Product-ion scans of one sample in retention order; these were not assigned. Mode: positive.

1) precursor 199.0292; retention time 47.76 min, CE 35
69.0174 120
83.0793 221
92.9375 97
95.0868 131
96.9966 266
107.0559 154
111.0866 107
113.9693 111
121.0795 152
158.0041 999

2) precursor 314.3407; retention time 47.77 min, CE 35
268.3012 32
272.7869 56
296.3287 999

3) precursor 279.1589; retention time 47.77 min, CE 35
149.0158 241
167.0004 132
201.0909 48
204.2361 139
204.9089 999
221.2258 104
235.2274 43
237.8073 209
261.2043 259

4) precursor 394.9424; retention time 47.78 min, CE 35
187.1402 129
226.2675 172
283.3462 122
334.7793 169
338.9543 135
350.3856 123
362.1351 144
363.1957 121
376.3689 451
377.3889 999

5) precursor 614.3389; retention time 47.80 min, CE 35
286.9283 246
452.1787 268
509.4207 260
568.0659 244
578.6384 192
587.3922 221
596.8063 999
597.4719 532
598.7294 529
602.4830 285

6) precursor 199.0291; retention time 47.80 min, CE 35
68.9858 116
81.0257 127
83.0458 220
95.0173 96
97.0326 231
106.9812 131
111.0051 109
121.0459 118
157.8944 999
181.1769 90

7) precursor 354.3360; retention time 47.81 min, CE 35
267.0436 68
308.2267 60
312.8077 150
318.3454 69
327.2951 45
330.7214 43
335.2663 39
336.3053 999
337.2504 153
348.0322 41

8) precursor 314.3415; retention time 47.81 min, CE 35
272.9966 82
286.3332 506
296.3252 999

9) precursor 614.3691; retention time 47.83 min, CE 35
256.0019 276
448.1062 647
554.8355 249
568.3612 503
573.2335 321
577.7817 304
589.7720 348
591.8638 347
596.3785 999
597.4811 713

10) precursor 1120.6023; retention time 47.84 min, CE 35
450.7391 115
679.0458 107
878.0603 239
890.4012 999
990.6486 157
1062.8567 123
1074.0027 317
1082.8038 287
1105.8068 135

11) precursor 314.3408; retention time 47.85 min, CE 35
272.8815 62
296.3406 999

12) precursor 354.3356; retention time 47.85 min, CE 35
326.4005 999
336.1956 179
337.3827 42

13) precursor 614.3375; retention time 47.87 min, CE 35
272.1531 165
463.4732 133
526.4581 130
550.4946 90
552.3293 171
578.1580 157
594.9719 153
596.1039 999
597.4000 203
605.4808 132

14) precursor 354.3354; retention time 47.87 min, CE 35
267.0342 115
293.3578 45
294.7578 55
308.2043 150
311.3575 60
312.6616 80
333.6513 55
335.3985 204
336.3019 999
337.4092 212

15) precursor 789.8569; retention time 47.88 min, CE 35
311.0962 210
681.9442 299
703.2923 217
749.8127 571
758.4034 932
770.7626 577
771.9063 377
772.7692 448
774.7747 999
787.3689 435

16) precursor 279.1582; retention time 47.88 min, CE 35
148.9846 290
166.9528 117
204.8177 999
221.2223 51
233.1320 54
237.2113 70
237.9418 84
261.0770 214
262.0997 32

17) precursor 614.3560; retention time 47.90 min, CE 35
385.6525 155
427.5133 133
462.0287 146
555.3179 200
568.0807 184
569.4285 164
570.3633 139
595.9821 982
597.3091 999
607.1096 175

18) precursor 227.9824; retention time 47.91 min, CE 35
186.9402 999
199.9549 32
210.0637 91

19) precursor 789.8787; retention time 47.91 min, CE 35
266.9742 267
349.9560 267
549.4201 354
598.3057 345
684.4683 214
760.5018 353
771.1301 738
771.7540 526
772.3889 566
778.2573 999

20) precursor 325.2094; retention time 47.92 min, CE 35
211.9871 34
213.2139 30
268.1577 779
269.2330 999
283.9716 34
306.8166 53

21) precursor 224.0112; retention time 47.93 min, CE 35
152.0279 106
153.0248 89
182.9723 999
200.8454 71
205.0892 68
206.2624 63
207.1719 116
208.1211 99

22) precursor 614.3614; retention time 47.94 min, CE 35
287.1121 264
439.7228 125
508.3044 194
509.4941 136
563.8989 117
568.4238 136
571.6520 166
579.0242 221
596.1522 999
597.2994 633

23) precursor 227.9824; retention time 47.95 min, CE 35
186.8483 999

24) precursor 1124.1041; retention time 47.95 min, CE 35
666.1511 160
891.2648 999
990.3695 905
992.3298 358
1036.8948 241
1077.9060 524
1098.7502 278
1106.0541 92

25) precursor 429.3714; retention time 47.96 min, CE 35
146.8963 254
221.2097 194
229.2140 279
235.2557 416
289.1476 410
340.9635 182
386.0794 191
387.9185 366
393.2449 999
410.8381 608

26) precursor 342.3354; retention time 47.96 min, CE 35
296.2860 56
301.1165 53
324.3571 999

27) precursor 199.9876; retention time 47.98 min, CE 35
158.8629 999

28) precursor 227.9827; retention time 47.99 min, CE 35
185.1238 38
186.9899 999
200.1096 40
210.0548 111

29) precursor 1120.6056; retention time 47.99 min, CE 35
676.0687 334
878.2041 313
1079.2808 999
1101.8810 229
1110.7694 147

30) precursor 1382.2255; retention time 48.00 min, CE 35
1366.4690 999

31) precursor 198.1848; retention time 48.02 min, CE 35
68.9669 528
81.0058 472
83.0623 999
93.0351 483
95.0007 531
97.0222 995
107.0584 692
121.0374 591
157.0539 732
180.1392 390

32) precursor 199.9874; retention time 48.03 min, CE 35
158.8596 999

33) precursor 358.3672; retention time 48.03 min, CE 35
102.0670 264
106.0068 999
265.0268 108
297.2792 232
300.3405 96
312.3702 469
313.2346 264
317.8574 162
335.9937 82
338.7567 154

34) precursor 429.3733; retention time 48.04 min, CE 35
235.2936 96
257.3174 103
271.1939 138
289.2944 73
303.3340 77
331.3104 75
341.1284 122
388.1259 91
393.4350 354
411.4470 999

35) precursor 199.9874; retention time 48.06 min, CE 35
158.9315 999

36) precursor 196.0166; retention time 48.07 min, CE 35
133.0677 38
137.0845 38
138.0483 958
139.0054 203
151.1383 75
152.0053 66
154.8944 999
172.9273 36
177.1232 83
178.0762 64

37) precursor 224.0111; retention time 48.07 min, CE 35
153.0827 91
165.0047 35
182.9860 999
195.0902 34
200.8497 79
205.0261 55
206.1517 77
207.1255 169
208.0744 139
210.0444 58

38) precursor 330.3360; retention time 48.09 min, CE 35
102.0183 52
106.0406 46
289.1000 81
312.3355 999

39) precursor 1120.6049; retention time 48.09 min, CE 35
874.7333 324
989.8713 834
1040.8486 999
1076.6995 469
1097.5304 424
1102.2139 678

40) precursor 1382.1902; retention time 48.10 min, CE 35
1346.0708 999

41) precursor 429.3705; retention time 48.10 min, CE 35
173.1223 62
189.1644 62
261.1346 83
275.2625 86
341.1278 63
368.8218 60
383.4340 128
387.8509 96
410.8532 282
411.4903 999

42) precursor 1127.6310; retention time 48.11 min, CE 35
1083.0236 999
1117.1465 519

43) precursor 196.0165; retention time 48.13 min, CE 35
124.0313 53
137.9836 999
139.0986 128
152.1302 77
153.1400 55
154.9670 848
163.1853 39
177.1748 97
178.1814 137
184.1532 110

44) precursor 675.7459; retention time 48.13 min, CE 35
326.3044 157
513.6141 232
604.9377 137
615.6732 999
629.5845 182
637.5370 589
639.7761 464
640.8271 139
657.1276 274
658.2689 310

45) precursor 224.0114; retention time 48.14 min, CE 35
152.0885 79
153.0472 125
182.8431 999
196.1859 38
200.8356 91
205.0751 83
206.1304 61
207.1129 226
208.0709 111
209.1017 39

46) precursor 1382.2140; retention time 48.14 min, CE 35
1315.7548 999
1336.5090 665
1364.0024 545

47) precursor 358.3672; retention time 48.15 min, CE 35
105.9818 164
314.3903 148
323.4030 32
341.4175 999

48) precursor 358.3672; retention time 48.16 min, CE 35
106.0873 42
340.3936 999

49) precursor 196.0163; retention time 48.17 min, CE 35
135.1269 44
138.0026 876
139.0609 139
151.0665 55
151.8907 86
153.1753 58
154.9694 999
166.9764 46
168.0795 70
178.1751 73

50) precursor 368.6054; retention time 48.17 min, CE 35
115.9608 154
237.1185 67
270.2266 64
295.9913 83
308.9395 59
323.0980 158
327.3355 416
333.1984 99
350.2318 999
351.2221 666

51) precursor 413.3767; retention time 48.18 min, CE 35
159.1005 164
215.1823 189
255.2709 230
301.2895 658
341.1591 168
355.9804 178
371.4521 274
393.0609 183
394.9374 999
397.2704 145

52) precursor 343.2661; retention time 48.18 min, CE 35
302.0116 39
307.2984 32
315.3727 182
324.3948 541
325.3263 999
326.1156 37

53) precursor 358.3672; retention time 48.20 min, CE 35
106.0927 33
340.3835 999

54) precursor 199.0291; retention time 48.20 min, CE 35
69.0591 99
80.9901 134
82.9911 209
93.0559 110
95.0702 137
97.0596 197
107.0569 108
111.0723 108
121.1219 118
157.8831 999

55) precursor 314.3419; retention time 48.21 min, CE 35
268.2770 45
273.1293 96
286.3473 629
296.3004 999

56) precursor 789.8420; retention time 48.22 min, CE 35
521.7516 349
656.2717 354
705.4437 488
709.8444 285
710.4684 270
722.3870 270
761.9306 325
765.3513 564
771.4584 999
773.3805 614

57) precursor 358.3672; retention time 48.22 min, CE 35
101.9357 339
106.0592 999
286.3414 187
299.8796 157
312.3766 755
313.2312 316
317.8094 329
322.6750 432
342.4098 581
345.2545 129

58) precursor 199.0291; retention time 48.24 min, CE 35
68.9898 115
81.0130 111
83.0513 207
92.9643 88
97.0146 252
106.9820 103
111.0868 132
121.1166 132
157.9620 999
181.1571 84

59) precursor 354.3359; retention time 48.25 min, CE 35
326.4062 999
336.2746 164
337.3023 32

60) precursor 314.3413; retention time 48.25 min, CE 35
268.2340 31
273.0726 48
296.3655 999

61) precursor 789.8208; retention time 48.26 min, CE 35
490.1162 229
529.0170 999
648.0928 365
689.7230 313
734.2903 190
736.9481 141
746.0339 306
751.2449 155
762.7119 263
772.5483 534

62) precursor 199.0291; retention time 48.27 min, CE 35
68.9321 100
80.9214 116
83.0331 174
93.0040 96
95.0161 150
97.0925 166
106.9599 147
110.9651 100
121.0559 105
158.0108 999

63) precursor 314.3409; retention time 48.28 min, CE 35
268.3334 45
273.0054 69
296.3082 999

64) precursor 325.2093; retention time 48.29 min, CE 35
268.1348 761
269.1625 999
307.2487 83

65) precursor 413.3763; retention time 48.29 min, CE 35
261.2843 40
269.2949 36
283.0807 42
297.3610 82
301.1859 100
372.0909 53
377.4539 87
385.2637 60
395.3902 999
396.2169 47

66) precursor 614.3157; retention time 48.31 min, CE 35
231.0197 190
477.0469 172
535.2499 196
539.1005 163
547.2570 163
567.8448 172
584.4913 223
586.4527 155
596.2386 999
597.3156 537

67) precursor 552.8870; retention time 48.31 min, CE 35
360.2736 147
463.3677 88
507.5225 94
515.7234 246
517.0577 230
524.1366 107
529.9704 89
534.1434 320
535.2503 999
535.9739 82

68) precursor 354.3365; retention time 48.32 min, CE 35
267.0749 48
308.3121 87
310.2818 39
312.7395 99
313.9098 43
330.8860 60
336.2928 999
337.2300 113
337.8815 55
342.2126 34

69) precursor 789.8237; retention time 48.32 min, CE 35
305.1322 458
459.2024 317
532.5721 999
674.4797 729
676.2567 184
682.2094 343
716.0263 459
726.2858 192
750.9549 325
771.6916 807

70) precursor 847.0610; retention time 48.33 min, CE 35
309.1769 439
466.1057 349
680.0673 203
698.8804 403
748.9948 199
810.1447 193
814.7068 414
828.6904 999
829.8103 633
838.0262 197

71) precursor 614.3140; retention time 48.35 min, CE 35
230.0787 154
388.9596 119
427.1774 131
467.9366 112
551.0192 200
570.9960 113
592.0972 131
595.9309 999
596.9418 554
597.6727 454

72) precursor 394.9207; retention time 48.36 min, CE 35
148.9399 106
159.1344 149
307.2422 116
311.0563 235
338.9355 303
354.0305 177
359.0796 158
376.4159 347
377.3150 999
386.0269 216

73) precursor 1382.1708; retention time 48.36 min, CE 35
1331.4370 770
1363.2483 517
1369.5597 999

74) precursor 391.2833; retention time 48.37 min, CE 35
148.9969 999
150.0037 508
153.0452 177
279.2471 331
346.1689 178
347.1078 177
356.7742 301
358.8679 191
374.3684 861
375.4497 295

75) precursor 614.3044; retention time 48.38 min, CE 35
400.7864 590
464.4306 300
499.4342 278
509.3619 438
534.6447 262
573.2084 285
579.4681 347
595.8768 999
596.6332 548
597.3412 632

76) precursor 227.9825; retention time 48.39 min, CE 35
186.9417 999
200.0932 32
209.1972 43
210.1013 76

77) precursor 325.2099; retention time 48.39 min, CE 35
212.0979 32
213.0874 32
268.1602 999
269.2464 900
307.2465 90

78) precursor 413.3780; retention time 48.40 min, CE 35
173.1116 32
226.8358 32
241.2458 38
273.2343 81
301.2888 157
367.3494 54
371.8229 46
377.3908 50
393.1791 37
395.4191 999

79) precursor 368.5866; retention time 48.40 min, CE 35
116.0802 242
180.2068 109
240.2614 123
311.1006 104
327.2666 659
328.2225 183
349.7734 158
350.3876 999
351.2727 702
360.3550 111

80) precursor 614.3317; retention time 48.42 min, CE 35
351.0688 121
377.2859 84
382.8701 107
452.0931 103
528.8364 85
542.5482 94
543.5599 102
552.7924 95
578.1288 113
596.3211 999

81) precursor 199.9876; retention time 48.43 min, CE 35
158.9643 999

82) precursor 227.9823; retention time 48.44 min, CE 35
186.8749 999

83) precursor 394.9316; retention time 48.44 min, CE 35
263.2618 144
327.6837 104
329.8992 135
338.8729 144
348.3831 280
351.1015 133
359.1412 146
376.3904 394
377.3305 999
385.4154 174

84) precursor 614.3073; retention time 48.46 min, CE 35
463.4858 341
499.2651 181
508.3293 195
514.6628 216
518.3411 209
556.8023 183
569.5381 364
595.1096 288
595.9082 999
596.9961 588

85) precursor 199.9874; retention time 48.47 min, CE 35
158.8582 999

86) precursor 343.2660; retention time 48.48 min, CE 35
314.3893 857
324.3894 566
325.3023 999

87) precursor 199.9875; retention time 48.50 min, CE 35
158.9248 999

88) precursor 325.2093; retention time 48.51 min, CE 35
212.1361 42
268.1310 919
269.1652 999
307.1937 92

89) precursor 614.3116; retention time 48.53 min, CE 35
371.3073 458
521.0245 324
542.1574 283
566.6354 448
568.2254 753
569.6269 534
572.6645 317
576.9220 274
596.3709 999
597.3849 972

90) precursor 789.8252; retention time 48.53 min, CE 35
485.5318 484
742.3207 572
748.6962 471
752.1391 452
757.6953 484
771.9767 535
775.2935 483
776.8254 999
780.7006 408
782.7523 431

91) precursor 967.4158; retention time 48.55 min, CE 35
599.0883 249
619.1581 397
885.4828 449
908.8110 418
920.5989 439
925.9932 619
937.6747 410
938.8349 999
945.3517 876
950.0071 533

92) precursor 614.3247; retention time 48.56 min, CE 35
265.0103 148
319.2533 148
376.4583 140
457.4644 155
575.8362 307
578.6664 187
590.9013 142
593.2757 208
595.8959 999
596.9412 694

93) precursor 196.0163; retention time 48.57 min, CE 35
124.0758 56
133.1035 65
138.0718 999
139.0958 160
152.0964 68
152.9253 69
154.9484 953
172.9025 68
177.1860 85
178.1622 160

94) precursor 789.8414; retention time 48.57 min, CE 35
422.3200 367
498.8336 280
580.3532 621
583.6061 273
666.5790 788
749.2283 359
765.1777 327
767.8568 999
768.8930 503
771.3781 472

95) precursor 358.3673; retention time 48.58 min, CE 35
102.0434 30
106.0192 105
313.3447 43
323.3464 53
341.3686 999
342.3529 47

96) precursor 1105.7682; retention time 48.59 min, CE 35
996.5432 999
1088.5068 486

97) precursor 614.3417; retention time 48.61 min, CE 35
309.2454 110
376.7888 111
406.7278 85
472.5195 91
553.0215 236
568.3762 84
578.0971 152
596.1216 999
597.2395 558
599.7040 67

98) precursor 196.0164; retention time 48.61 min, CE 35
110.1461 41
138.0163 999
139.0937 180
151.0846 51
154.9378 980
168.0918 36
173.0149 39
177.1399 118
178.0621 77
179.1909 60

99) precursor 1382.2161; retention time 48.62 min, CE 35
1382.2424 999

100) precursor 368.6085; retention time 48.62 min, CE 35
116.0669 78
280.0349 60
311.2807 64
322.0609 104
327.0873 644
327.9063 103
341.3488 289
345.0433 141
350.2802 999
351.3525 394

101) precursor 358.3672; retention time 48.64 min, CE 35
340.3707 999
341.4248 91

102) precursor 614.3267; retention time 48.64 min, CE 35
440.1650 259
450.9619 384
507.3948 227
560.7241 283
567.8231 528
570.2424 211
578.1599 255
579.2786 240
596.2988 999
597.3870 236

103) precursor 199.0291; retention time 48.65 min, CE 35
69.0446 89
81.0746 150
83.1112 221
95.0723 95
97.0891 228
100.0448 82
107.0946 114
111.0896 115
121.0170 119
157.9068 999

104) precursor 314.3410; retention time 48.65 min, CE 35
268.2993 38
273.1414 57
286.3458 663
296.3171 999
297.1406 54

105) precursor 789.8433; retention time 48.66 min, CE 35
490.4048 452
517.0844 475
593.4769 999
659.2448 369
695.9432 650
706.2477 713
737.7094 599
754.0005 987
772.2438 560
787.9650 687

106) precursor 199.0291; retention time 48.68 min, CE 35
68.9528 109
81.0291 117
82.9704 249
92.8742 95
94.9951 118
97.1171 202
107.0538 124
111.0988 147
121.1458 130
157.9234 999

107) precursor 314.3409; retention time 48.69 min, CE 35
268.2614 441
269.2991 109
270.1933 186
273.0955 999
274.0082 78
287.2747 81
290.8354 134
297.6726 238
299.1024 92
299.9728 86

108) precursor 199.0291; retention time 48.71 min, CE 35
69.0325 91
80.9758 118
93.1213 71
94.9631 118
97.0074 200
106.9539 112
111.0713 116
114.0375 93
157.8745 999
181.1544 97

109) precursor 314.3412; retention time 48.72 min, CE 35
268.2213 48
272.9363 124
296.3663 999

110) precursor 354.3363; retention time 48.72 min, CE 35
326.4037 999
336.1907 201
337.3969 41

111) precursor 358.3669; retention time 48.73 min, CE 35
106.0070 51
314.3884 69
340.4187 999
341.3608 374

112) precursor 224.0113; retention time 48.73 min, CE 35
153.1424 126
182.8966 999
200.9891 57
205.2431 56
206.1747 42
207.1386 189
208.1246 120

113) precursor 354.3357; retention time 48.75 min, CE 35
326.3981 999
336.1999 201
337.4030 38

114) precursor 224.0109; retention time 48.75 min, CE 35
152.0301 49
153.0697 119
182.9643 999
200.8018 64
205.1845 42
206.1831 83
207.0665 149
208.0190 122
209.1420 40

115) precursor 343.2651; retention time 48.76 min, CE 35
325.3815 999

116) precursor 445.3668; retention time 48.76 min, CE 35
311.3375 111
372.0464 117
381.3910 120
385.0280 128
399.3460 286
403.8627 124
408.4350 102
409.4199 276
426.6605 532
427.4629 999

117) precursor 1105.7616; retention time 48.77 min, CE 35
736.8866 465
948.2120 333
1000.4795 717
1017.6714 264
1021.7463 670
1051.3188 999
1087.9612 321

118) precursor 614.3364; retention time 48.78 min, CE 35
270.3108 243
315.2253 451
394.0349 320
478.9670 211
552.8100 316
568.0304 369
581.3075 394
595.4599 999
596.4247 517
597.4933 600

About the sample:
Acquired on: LTQ-FT (Thermo Fisher Scientific)
Sample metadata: blank or medium control
Title: LC-MS analysis of parsley
Repository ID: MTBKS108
